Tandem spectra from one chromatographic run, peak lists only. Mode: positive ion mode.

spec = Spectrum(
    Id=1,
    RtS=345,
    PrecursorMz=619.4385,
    data=[(123.041,327),(137.059,366),(253.103,387),(253.142,339),(265.108,526),(267.119,583),(329.155,612),(331.952,488),(388.248,1379),(393.973,334),(415.972,390),(455.989,525),(475.996,804),(477.991,1080),(540.006,3176),(541.015,469),(558.018,988),(619.438,10000)]
)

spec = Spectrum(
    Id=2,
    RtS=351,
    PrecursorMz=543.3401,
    data=[(123.042,1620),(123.080,795),(137.057,1176),(139.075,1147),(149.075,824),(165.088,762),(181.086,959),(195.100,1147),(197.080,1046),(209.077,1041),(237.112,1113),(239.127,781),(407.241,3760),(408.247,964),(487.276,805),(523.358,877),(541.282,862),(543.340,10000)]
)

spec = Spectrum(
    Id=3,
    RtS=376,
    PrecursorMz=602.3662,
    data=[(123.043,1106),(181.085,853),(197.078,619),(228.140,749),(246.150,1198),(257.083,627),(265.107,741),(274.145,1014),(275.092,729),(292.156,2090),(329.159,617),(331.155,2686),(332.157,791),(349.165,670),(430.221,721),(542.345,1989),(543.348,627),(602.367,10000)]
)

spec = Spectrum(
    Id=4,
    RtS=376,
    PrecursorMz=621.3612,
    data=[(123.042,126),(137.057,75),(209.080,74),(393.972,112),(455.985,120),(475.995,91),(477.989,205),(519.294,420),(520.295,146),(521.309,665),(522.315,166),(540.008,545),(558.019,200),(565.297,286),(566.302,85),(618.367,77),(619.438,99),(621.362,10000)]
)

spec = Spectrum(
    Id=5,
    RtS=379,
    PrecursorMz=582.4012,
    data=[(169.051,1930),(179.034,3215),(202.125,2106),(204.139,2129),(230.118,10000),(231.122,1948),(232.134,8623),(233.138,1471),(248.128,2219),(258.114,1776),(260.093,1641),(276.124,8320),(277.124,1742),(294.134,2703),(302.103,6152),(304.119,4111),(322.130,4614),(323.135,1379)]
)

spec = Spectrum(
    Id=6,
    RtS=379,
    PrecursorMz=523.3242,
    data=[(123.042,375),(123.081,238),(181.084,215),(209.080,311),(465.247,1376),(466.249,324),(521.310,10000),(523.318,931)]
)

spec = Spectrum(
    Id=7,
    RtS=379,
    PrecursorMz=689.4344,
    data=[(123.042,2625),(137.058,1301),(181.085,1228),(195.102,1311),(197.080,1198),(209.079,1458),(211.097,1069),(223.096,923),(237.110,937),(255.122,1332),(267.125,929),(283.115,925),(311.148,931),(329.160,1031),(341.161,1376),(357.152,943),(687.479,1141),(689.434,10000)]
)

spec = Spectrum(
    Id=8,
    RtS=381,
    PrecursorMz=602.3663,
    data=[(123.044,1644),(137.058,1301),(181.083,978),(197.078,830),(209.079,1263),(237.108,812),(251.108,834),(279.106,1069),(279.157,746),(325.160,716),(329.157,816),(341.154,898),(353.177,807),(521.395,814),(543.382,1508),(546.305,1340),(548.320,871),(602.366,10000)]
)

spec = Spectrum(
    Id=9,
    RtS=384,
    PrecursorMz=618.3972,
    data=[(123.042,259),(181.084,133),(195.101,125),(329.153,134),(369.174,117),(477.989,164),(488.264,125),(506.273,122),(540.008,536),(557.392,134),(558.020,234),(560.323,143),(562.335,743),(563.333,191),(615.462,215),(616.382,2408),(616.464,147),(618.398,10000)]
)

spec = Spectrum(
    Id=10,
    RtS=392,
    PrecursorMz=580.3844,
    data=[(123.041,1594),(181.087,867),(209.080,1145),(228.105,995),(293.137,787),(295.154,896),(302.175,2277),(329.158,894),(330.170,1630),(348.182,1351),(362.232,2129),(376.249,781),(404.245,4126),(405.249,1049),(478.317,3181),(479.327,859),(524.327,795),(580.386,10000)]
)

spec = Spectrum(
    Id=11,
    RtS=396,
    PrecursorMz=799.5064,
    data=[(123.041,210),(151.073,378),(181.083,212),(184.074,501),(209.079,186),(219.123,287),(253.139,182),(266.147,199),(267.119,203),(279.158,955),(360.212,182),(407.241,3337),(408.245,796),(488.297,2546),(489.302,770),(663.409,1320),(664.409,533),(799.506,10000)]
)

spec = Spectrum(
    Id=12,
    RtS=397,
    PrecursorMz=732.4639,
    data=[(346.165,54),(602.330,74),(620.339,57),(676.402,536),(677.404,169),(678.408,69),(730.449,901),(732.464,10000)]
)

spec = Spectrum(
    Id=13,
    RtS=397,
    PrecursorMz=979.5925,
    data=[(123.042,97),(123.085,87),(211.096,118),(237.110,141),(239.094,104),(306.280,126),(443.220,121),(627.389,161),(646.429,141),(649.395,87),(677.428,98),(699.358,447),(700.349,159),(732.466,151),(817.540,94),(976.604,290),(977.594,201),(979.593,10000)]
)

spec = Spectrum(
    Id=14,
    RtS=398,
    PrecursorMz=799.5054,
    data=[(123.043,1997),(137.058,1670),(181.085,2556),(184.075,2148),(195.101,1602),(197.079,1399),(209.079,1969),(255.121,1511),(267.123,1393),(295.153,1302),(381.185,1230),(407.240,3542),(439.227,1168),(488.298,1991),(577.356,1246),(578.349,2098),(732.466,2081),(799.509,10000)]
)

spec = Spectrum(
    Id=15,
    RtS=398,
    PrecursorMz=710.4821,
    data=[(256.134,1910),(284.129,7754),(285.132,2113),(286.145,4753),(302.139,6938),(312.125,2788),(314.140,2000),(330.134,10000),(331.137,2024),(332.149,1952),(348.145,7046),(358.128,2344),(358.203,2153),(376.139,9072),(386.198,4458),(394.151,3118),(404.208,2666),(450.213,2490)]
)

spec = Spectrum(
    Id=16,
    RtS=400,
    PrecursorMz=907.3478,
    data=[(137.056,1725),(181.083,1581),(195.098,1169),(197.079,2646),(207.100,1404),(235.135,1398),(237.113,1058),(311.154,1267),(369.190,1195),(407.244,1698),(425.217,1110),(488.303,1606),(651.406,6250),(652.415,2208),(903.553,1071),(905.472,1561),(905.550,1398),(907.348,10000)]
)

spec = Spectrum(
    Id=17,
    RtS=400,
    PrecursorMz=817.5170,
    data=[(123.043,358),(137.058,309),(164.082,248),(181.085,475),(195.100,352),(197.079,318),(209.078,432),(223.095,247),(237.112,282),(255.119,264),(283.119,236),(311.144,298),(341.155,232),(443.222,326),(537.305,245),(814.523,456),(815.534,296),(817.522,10000)]
)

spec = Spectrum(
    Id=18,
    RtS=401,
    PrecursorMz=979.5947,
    data=[(123.042,58),(211.102,52),(261.220,64),(443.231,54),(537.301,75),(646.430,125),(651.411,86),(699.358,593),(700.360,192),(817.539,114),(976.595,551),(977.596,323),(979.594,10000)]
)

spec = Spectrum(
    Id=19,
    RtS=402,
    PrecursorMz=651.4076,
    data=[(123.044,945),(137.060,1344),(181.084,991),(223.100,1552),(237.111,1041),(255.121,1322),(265.108,895),(284.150,997),(293.135,917),(323.148,981),(396.275,1276),(568.419,880),(590.402,3767),(591.406,1437),(593.328,864),(648.438,2893),(649.395,10000),(651.405,5205)]
)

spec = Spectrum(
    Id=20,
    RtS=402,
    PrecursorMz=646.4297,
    data=[(123.042,1277),(195.100,636),(197.079,660),(209.079,994),(216.138,735),(223.095,916),(235.133,674),(255.121,794),(262.144,994),(280.155,1842),(329.159,1168),(474.288,1569),(586.406,3254),(587.411,1293),(590.403,858),(643.481,661),(644.415,1500),(646.430,10000)]
)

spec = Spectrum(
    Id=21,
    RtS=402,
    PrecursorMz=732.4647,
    data=[(123.043,629),(137.058,413),(181.085,460),(197.078,420),(209.079,296),(255.122,459),(279.119,363),(329.159,322),(369.191,412),(385.183,377),(399.199,325),(413.178,355),(427.234,310),(477.321,1608),(478.322,424),(676.403,472),(730.453,1785),(732.466,10000)]
)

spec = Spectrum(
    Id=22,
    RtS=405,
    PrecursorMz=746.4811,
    data=[(123.042,273),(137.059,206),(195.100,176),(209.078,222),(237.111,173),(255.124,198),(267.124,198),(295.156,186),(300.160,179),(318.168,383),(663.494,218),(684.448,280),(685.477,432),(688.398,309),(690.414,487),(691.424,208),(744.465,7100),(746.482,10000)]
)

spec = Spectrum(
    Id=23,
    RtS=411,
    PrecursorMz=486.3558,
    data=[(123.041,1255),(137.057,468),(181.085,773),(183.062,317),(193.084,346),(195.098,698),(197.078,671),(209.082,1348),(211.095,269),(223.095,496),(255.120,479),(262.107,1030),(267.116,341),(283.116,466),(297.130,424),(374.232,3425),(375.238,803),(486.356,10000)]
)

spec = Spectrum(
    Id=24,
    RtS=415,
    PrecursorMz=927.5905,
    data=[(123.041,408),(151.073,447),(195.101,326),(197.079,374),(211.094,452),(219.127,513),(237.111,397),(266.150,1138),(279.155,508),(280.160,377),(360.219,346),(407.241,2172),(408.243,693),(597.448,674),(616.381,1158),(617.385,537),(663.410,795),(927.590,10000)]
)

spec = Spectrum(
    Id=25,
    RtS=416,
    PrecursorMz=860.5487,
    data=[(804.487,269),(805.488,116),(858.534,687),(860.549,10000)]
)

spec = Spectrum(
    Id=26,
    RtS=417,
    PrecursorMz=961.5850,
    data=[(122.099,477),(139.074,294),(193.084,308),(197.076,302),(209.080,281),(223.096,352),(253.107,280),(255.121,362),(267.118,294),(325.165,344),(591.386,360),(681.344,657),(683.359,471),(899.594,346),(958.585,325),(959.473,324),(959.622,780),(961.585,10000)]
)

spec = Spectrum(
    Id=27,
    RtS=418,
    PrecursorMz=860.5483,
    data=[(802.471,95),(804.485,336),(805.489,140),(858.533,2686),(860.549,10000)]
)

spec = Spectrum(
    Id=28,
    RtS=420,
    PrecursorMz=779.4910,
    data=[(123.043,162),(181.087,86),(197.081,103),(209.079,69),(277.103,79),(295.116,223),(717.452,89),(718.482,75),(721.410,148),(722.424,82),(723.431,374),(724.434,215),(725.436,73),(776.522,137),(777.475,3208),(779.491,10000)]
)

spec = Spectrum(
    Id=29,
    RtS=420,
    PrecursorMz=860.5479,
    data=[(123.042,324),(137.057,199),(267.122,201),(415.176,1830),(416.181,592),(471.238,1748),(472.243,531),(527.300,1609),(528.307,569),(563.227,533),(581.243,392),(619.293,291),(675.355,270),(731.414,294),(800.533,205),(804.487,250),(858.529,1508),(860.549,10000)]
)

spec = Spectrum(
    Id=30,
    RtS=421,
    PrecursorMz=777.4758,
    data=[(123.042,137),(137.057,119),(181.083,110),(197.080,119),(209.079,127),(277.107,138),(279.160,296),(295.119,163),(334.169,143),(714.494,296),(715.495,167),(721.413,615),(722.419,253),(723.427,414),(724.432,175),(774.512,1406),(775.517,927),(777.475,10000)]
)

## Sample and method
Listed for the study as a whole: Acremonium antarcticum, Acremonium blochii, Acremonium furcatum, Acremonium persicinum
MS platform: impact HD
Preparation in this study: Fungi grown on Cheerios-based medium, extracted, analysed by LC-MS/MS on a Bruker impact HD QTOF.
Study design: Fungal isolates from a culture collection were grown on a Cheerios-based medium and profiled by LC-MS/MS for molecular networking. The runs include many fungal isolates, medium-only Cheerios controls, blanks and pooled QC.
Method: LC-MS/MS, Bruker impact HD
Medium: Cheerios-based medium
Dataset: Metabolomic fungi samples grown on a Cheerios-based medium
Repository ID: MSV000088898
